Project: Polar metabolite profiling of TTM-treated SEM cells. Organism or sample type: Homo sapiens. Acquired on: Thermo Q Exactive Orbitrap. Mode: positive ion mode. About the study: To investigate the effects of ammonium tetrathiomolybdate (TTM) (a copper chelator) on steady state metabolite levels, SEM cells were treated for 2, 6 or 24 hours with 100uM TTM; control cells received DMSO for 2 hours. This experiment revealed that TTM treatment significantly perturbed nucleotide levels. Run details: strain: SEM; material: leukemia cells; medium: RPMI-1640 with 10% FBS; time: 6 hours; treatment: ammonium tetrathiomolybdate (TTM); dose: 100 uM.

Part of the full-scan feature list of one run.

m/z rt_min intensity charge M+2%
245.066 3.57 2.2e5 - -
260.077 3.57 1.8e5 - -
663.455 3.57 1.7e5 - -
329.044 3.57 1.5e5 - -
512.416 3.57 1.5e5 - -
796.622 3.57 1.2e5 - -
197.073 3.59 1.8e5 - -
84.064 3.59 1.7e5 - -
270.098 3.61 3.3e5 - -
271.093 3.61 1.7e5 - -
90.092 3.61 1.6e5 - -
226.083 3.61 1.5e5 - -
335.107 3.63 7.9e5 - -
285.054 3.63 2.4e5 - -
380.338 3.63 1.9e5 - -
283.175 3.63 1.4e5 - -
513.086 3.63 1.3e5 - -
113.073 3.65 5.4e5 - -
268.105 3.65 3.9e5 - -
300.108 3.65 1.7e5 - -
298.092 3.65 1.7e5 - -
680.480 3.65 1.3e5 - -
124.076 3.65 1.1e5 - -
154.070 3.67 2.3e5 - -
284.113 3.67 1.7e5 - -
155.107 3.69 1.4e5 - -
394.354 3.71 1.6e5 - -
259.129 3.71 1.6e5 - -
202.108 3.71 1.5e5 - -
296.077 3.71 9.7e4 - -
109.101 3.73 1.5e5 - -
274.275 3.73 1.5e5 - -
185.057 3.73 1.1e5 - -
247.083 3.77 1.2e5 - -
424.364 3.78 1.9e5 - -
159.150 3.78 1.9e5 - -
191.165 3.78 1.5e5 - -
512.417 3.78 1.5e5 - -
185.065 3.78 1.4e5 - -
142.087 3.78 1.2e5 - -
305.269 3.78 9.5e4 - -
421.319 3.78 9.3e4 - -
240.106 3.80 1.6e5 - -
91.054 3.80 1.4e5 - -
222.097 3.80 1.3e5 - -
344.228 3.80 1.1e5 - -
74.060 3.82 3.1e5 - -
268.130 3.82 2.4e5 - -
570.459 3.82 1.5e5 - -
193.061 3.82 1.4e5 - -
131.118 3.82 1.3e5 - -
744.591 3.82 1.3e5 - -
166.087 3.82 1.2e5 - -
722.512 3.84 1.9e5 - -
459.069 3.84 1.3e5 - -
327.119 3.84 1.2e5 - -
264.108 3.84 1.2e5 - -
224.056 3.84 1.2e5 - -
180.087 3.84 1.2e5 - -
295.093 3.84 1.2e5 - -
314.087 3.86 3.3e5 - -
123.092 3.86 1.6e5 - -
108.045 3.86 1.6e5 - -
113.075 3.88 3.3e5 - -
210.093 3.88 2.2e5 - -
871.945 3.88 1.9e5 - -
493.981 3.88 1.8e5 - -
414.043 3.88 1.7e5 - -
275.124 3.88 1.3e5 - -
253.119 3.88 1.1e5 - -
198.096 3.90 1.5e5 - -
172.097 3.92 2.3e5 - -
134.118 3.94 3.0e5 - -
113.067 3.94 2.9e5 - -
667.029 3.94 1.6e5 - -
87.092 3.94 1.5e5 - -
663.455 3.94 1.4e5 - -
256.176 3.94 1.4e5 - -
170.101 3.94 1.3e5 - -
143.093 3.96 1.4e5 - -
272.125 3.96 1.3e5 - -
253.082 3.96 1.0e5 - -
139.051 3.98 9.9e5 - -
168.114 3.98 4.2e5 - -
90.092 3.98 1.3e5 - -
113.067 3.99 2.7e5 - -
783.574 3.99 1.5e5 - -
141.103 3.99 1.3e5 - -
368.265 3.99 1.1e5 - -
293.196 3.99 1.1e5 - -
869.947 4.01 4.7e5 - -
791.564 4.01 2.2e5 - -
221.060 4.01 2.2e5 - -
238.092 4.01 1.6e5 - -
100.076 4.01 1.5e5 - -
150.113 4.01 1.1e5 - -
176.092 4.03 6.0e5 - -
228.098 4.03 2.6e5 - -
718.540 4.03 1.7e5 - -
284.077 4.03 1.7e5 - -
775.642 4.03 1.5e5 - -
296.113 4.03 1.4e5 - -
277.201 4.03 1.3e5 - -
215.067 4.03 1.2e5 - -
241.100 4.05 2.3e5 - -
753.563 4.05 2.0e5 - -
298.092 4.05 1.6e5 - -
319.285 4.05 1.2e5 - -
159.077 4.05 1.0e5 - -
814.689 4.05 1.0e5 - -
80.050 4.07 2.0e5 - -
769.558 4.07 1.9e5 - -
663.456 4.07 1.7e5 - -
726.544 4.07 1.1e5 - -
201.095 4.07 1.0e5 - -
214.119 4.09 2.5e5 - -
904.592 4.09 1.7e5 - -
143.089 4.11 4.6e5 - -
790.562 4.11 3.3e5 - -
187.072 4.11 3.2e5 - -
806.571 4.11 2.3e5 1 -
750.543 4.11 2.2e5 - -
143.094 4.11 2.0e5 - -
809.589 4.11 1.9e5 - -
744.591 4.11 1.6e5 - -
468.391 4.11 1.6e5 - -
199.181 4.11 1.5e5 - -
328.103 4.11 1.4e5 - -
833.590 4.11 1.2e5 - -
452.396 4.11 9.6e4 - -
143.087 4.13 8.7e5 - -
295.110 4.13 6.9e5 - -
158.191 4.13 4.1e5 - -
834.601 4.13 2.6e5 - -
259.045 4.13 2.6e5 - -
870.949 4.13 1.9e5 - -
403.306 4.13 1.7e5 - -
772.585 4.13 1.5e5 - -
526.433 4.13 1.4e5 - -
700.573 4.13 1.3e5 - -
331.003 4.13 1.0e5 - -
181.098 4.13 9.6e4 - -
200.092 4.15 8.9e5 - -
414.036 4.15 5.6e5 - -
210.134 4.15 2.4e5 - -
294.114 4.15 2.0e5 - -
842.954 4.15 1.4e5 - -
190.050 4.15 1.2e5 - -
487.006 4.15 1.1e5 - -
164.082 4.17 2.4e5 - -
512.417 4.17 1.4e5 - -
169.069 4.17 1.3e5 - -
763.600 4.17 1.3e5 - -
84.509 4.17 9.9e4 - -
745.559 4.19 1.7e5 - -
394.290 4.19 1.3e5 - -
191.082 4.21 3.1e5 - -
724.528 4.21 1.7e5 - -
792.556 4.21 1.3e5 - -
115.070 4.21 1.1e5 - -
814.689 4.21 1.1e5 - -
184.109 4.22 5.4e5 - -
376.260 4.22 2.0e5 - -
144.175 4.24 2.1e5 - -
702.543 4.24 1.9e5 - -
170.093 4.24 1.7e5 - -
116.071 4.24 1.7e5 - -
570.459 4.24 1.2e5 - -
862.626 4.24 9.7e4 - -
768.589 4.24 9.4e4 - -
442.038 4.26 6.0e5 - -
241.155 4.26 5.2e5 - -
122.060 4.26 4.6e5 - -
242.066 4.26 4.0e5 - -
157.069 4.26 3.7e5 - -
205.065 4.26 2.6e5 - -
493.981 4.26 1.9e5 - -
221.056 4.26 1.7e5 - -
346.114 4.26 1.5e5 - -
336.110 4.26 1.4e5 - -
254.066 4.26 1.2e5 - -
170.101 4.26 1.0e5 - -
756.554 4.26 1.0e5 - -
413.962 4.28 1.8e5 - -
730.540 4.28 1.4e5 - -
82.053 4.28 1.4e5 - -
251.165 4.28 1.3e5 - -
256.176 4.28 1.3e5 - -
247.101 4.28 1.2e5 - -
130.063 4.30 1.8e5 - -
871.944 4.30 1.5e5 - -
265.082 4.30 1.5e5 - -
421.318 4.30 1.4e5 - -
332.150 4.30 1.3e5 - -
156.139 4.30 1.1e5 - -
311.124 4.32 1.1e5 - -
201.077 4.34 2.9e5 - -
253.082 4.34 1.4e5 - -
268.130 4.34 1.3e5 - -
457.304 4.34 9.9e4 - -
328.140 4.36 3.7e5 - -
184.097 4.36 1.6e5 - -
124.063 4.36 1.2e5 - -
202.108 4.38 2.9e5 - -
154.074 4.38 1.6e5 - -
200.056 4.40 9.7e5 - -
128.071 4.40 1.7e5 - -
264.079 4.40 1.7e5 - -
135.056 4.42 3.7e5 - -
182.045 4.42 3.3e5 - -
229.155 4.42 1.8e5 - -
318.119 4.42 1.4e5 - -
443.042 4.42 1.2e5 - -
158.082 4.44 4.6e5 - -
117.066 4.44 3.7e5 - -
205.091 4.44 1.2e5 - -
187.054 4.44 1.1e5 - -
156.150 4.44 1.0e5 - -
284.077 4.44 9.4e4 - -
221.122 4.45 6.1e5 - -
243.062 4.45 1.4e5 - -
90.092 4.45 1.1e5 - -
468.390 4.45 1.1e5 - -
512.417 4.47 9.5e4 - -
224.056 4.49 6.3e5 - -
136.064 4.49 3.4e5 - -
272.113 4.49 2.1e5 - -
343.296 4.49 1.2e5 - -
229.200 4.49 1.1e5 - -
201.078 4.51 4.6e5 - -
413.962 4.51 2.2e5 - -
310.129 4.51 1.8e5 - -
206.045 4.51 1.8e5 - -
536.167 4.51 1.6e5 - -
215.140 4.51 1.1e5 - -
201.080 4.53 4.4e5 - -
108.045 4.53 1.9e5 - -
253.082 4.53 1.1e5 - -
236.113 4.53 1.0e5 - -
233.092 4.55 3.1e5 - -
152.108 4.55 1.5e5 - -
413.024 4.55 1.3e5 - -
168.158 4.55 1.0e5 - -
118.065 4.57 2.5e5 - -
270.117 4.59 3.3e5 - -
103.054 4.59 3.1e5 - -
814.975 4.59 1.6e5 - -
328.103 4.59 1.3e5 - -
190.087 4.59 1.0e5 - -
158.090 4.61 1.7e5 - -
199.117 4.61 1.3e5 - -
459.069 4.63 2.2e5 - -
185.056 4.63 1.0e5 - -
128.102 4.65 6.4e5 - -
111.081 4.65 4.7e5 - -
300.202 4.65 1.3e5 - -
154.098 4.67 7.4e5 1 -
207.106 4.67 9.8e4 - -
226.083 4.68 1.1e5 - -
284.125 4.70 1.4e5 - -
169.085 4.70 1.1e5 - -
293.196 4.70 1.0e5 - -
201.100 4.72 1.6e5 - -
144.088 4.72 1.0e5 - -
270.110 4.72 9.5e4 - -
414.036 4.76 8.4e5 - -
202.085 4.76 4.0e5 - -
152.082 4.76 3.7e5 - -
186.089 4.76 2.4e5 - -
89.997 4.78 7.3e5 - -
89.996 4.78 5.8e5 - -
413.970 4.78 3.8e5 - -
90.109 4.78 2.3e5 - -
152.058 4.78 1.7e5 - -
90.107 4.78 1.5e5 - -
413.953 4.78 1.4e5 - -
201.095 4.80 3.6e5 - -
417.998 4.80 2.7e5 - -
103.501 4.82 2.1e5 - -
396.981 4.84 2.9e5 - -
418.010 4.84 2.8e5 - -
380.966 4.84 2.3e5 - -
142.062 4.84 1.3e5 - -
302.087 4.86 1.0e6 - -
244.082 4.86 8.8e5 - -
154.050 4.86 7.6e5 - -
331.114 4.86 3.5e5 - -
297.109 4.86 3.1e5 - -
403.006 4.86 1.9e5 - -
288.072 4.86 1.5e5 - -
180.066 4.88 5.1e5 - -
226.132 4.88 3.2e5 - -
315.119 4.88 2.9e5 - -
166.050 4.88 2.7e5 - -
226.083 4.88 2.6e5 - -
168.012 4.88 2.4e5 - -
240.098 4.88 2.0e5 - -
309.127 4.88 1.9e5 - -
247.093 4.88 1.8e5 - -
248.077 4.88 1.6e5 - -
116.144 4.88 1.6e5 - -
199.984 4.88 1.6e5 - -
169.069 4.88 1.6e5 - -
315.072 4.88 1.5e5 - -
96.045 4.88 1.0e5 - -
198.077 4.90 9.5e5 - -
172.097 4.90 8.4e5 - -
240.087 4.90 7.3e5 - -
170.045 4.90 6.6e5 - -
199.072 4.90 5.9e5 - -
290.088 4.90 2.9e5 - -
273.061 4.90 2.4e5 - -
266.066 4.90 2.3e5 - -
398.066 4.90 2.2e5 - -
224.092 4.90 1.7e5 - -
305.087 4.90 1.7e5 - -
182.093 4.90 1.4e5 - -
236.113 4.90 1.4e5 - -
312.108 4.90 1.2e5 - -
144.983 4.91 8.3e5 - -
199.108 4.91 7.3e5 - -
211.072 4.91 3.1e5 - -
227.084 4.91 3.1e5 - -
208.065 4.91 2.8e5 - -
313.104 4.91 2.5e5 - -
355.114 4.91 2.3e5 - -
295.093 4.91 2.1e5 - -
296.077 4.91 1.9e5 - -
222.077 4.91 1.9e5 - -
338.035 4.91 1.8e5 - -
194.093 4.91 1.7e5 - -
303.071 4.91 1.6e5 - -
271.129 4.91 1.4e5 - -
211.108 4.91 1.3e5 - -
156.139 4.91 1.3e5 - -
136.022 4.91 1.3e5 - -
161.092 4.91 1.3e5 - -
289.104 4.91 1.2e5 - -
335.007 4.91 1.2e5 - -
271.082 4.91 1.1e5 - -
238.092 4.91 9.9e4 - -
336.024 4.93 7.2e5 - -
256.083 4.93 5.7e5 - -
242.066 4.93 5.1e5 - -
345.088 4.93 3.5e5 - -
238.071 4.93 3.0e5 - -
164.082 4.93 1.9e5 - -
326.088 4.93 1.9e5 - -
350.109 4.93 1.8e5 - -
343.114 4.93 1.8e5 - -
374.109 4.93 1.5e5 - -
339.120 4.93 1.4e5 - -
311.124 4.93 1.2e5 - -
213.124 4.95 4.2e5 - -
207.077 4.95 3.9e5 - -
364.991 4.95 2.9e5 - -
330.083 4.95 2.2e5 - -
301.121 4.95 2.1e5 - -
253.082 4.95 2.1e5 - -
249.088 4.95 1.8e5 - -
108.068 4.97 7.1e5 - -
196.061 4.97 6.4e5 - -
251.070 4.97 2.3e5 - -
358.142 4.97 2.3e5 - -
320.098 4.97 2.0e5 - -
367.006 4.97 1.7e5 - -
271.039 4.97 1.6e5 - -
311.088 4.97 1.5e5 - -
376.125 4.97 1.3e5 - -
386.109 4.97 1.2e5 - -
245.066 4.99 4.5e5 - -
325.103 4.99 3.2e5 - -
186.089 4.99 2.8e5 - -
352.060 4.99 2.7e5 - -
413.023 4.99 1.8e5 - -
223.108 4.99 1.8e5 - -
337.032 5.01 9.3e5 - -
126.079 5.01 2.3e5 - -
237.124 5.01 1.9e5 - -
177.066 5.01 1.9e5 - -
310.093 5.01 1.6e5 - -
124.076 5.01 1.3e5 - -
173.099 5.03 9.7e5 - -
344.098 5.03 4.3e5 - -
316.103 5.03 3.2e5 - -
288.083 5.03 3.1e5 - -
138.075 5.03 2.7e5 - -
298.092 5.03 2.5e5 - -
367.060 5.03 2.4e5 - -
199.089 5.03 2.2e5 - -
185.056 5.03 2.2e5 - -
356.098 5.03 2.1e5 - -
223.072 5.03 1.8e5 - -
282.098 5.03 1.6e5 - -
175.096 5.05 9.9e5 - -
234.145 5.05 6.6e5 - -
329.116 5.05 5.6e5 - -
309.228 5.05 4.7e5 - -
252.087 5.05 4.5e5 - -
246.117 5.05 2.3e5 - -
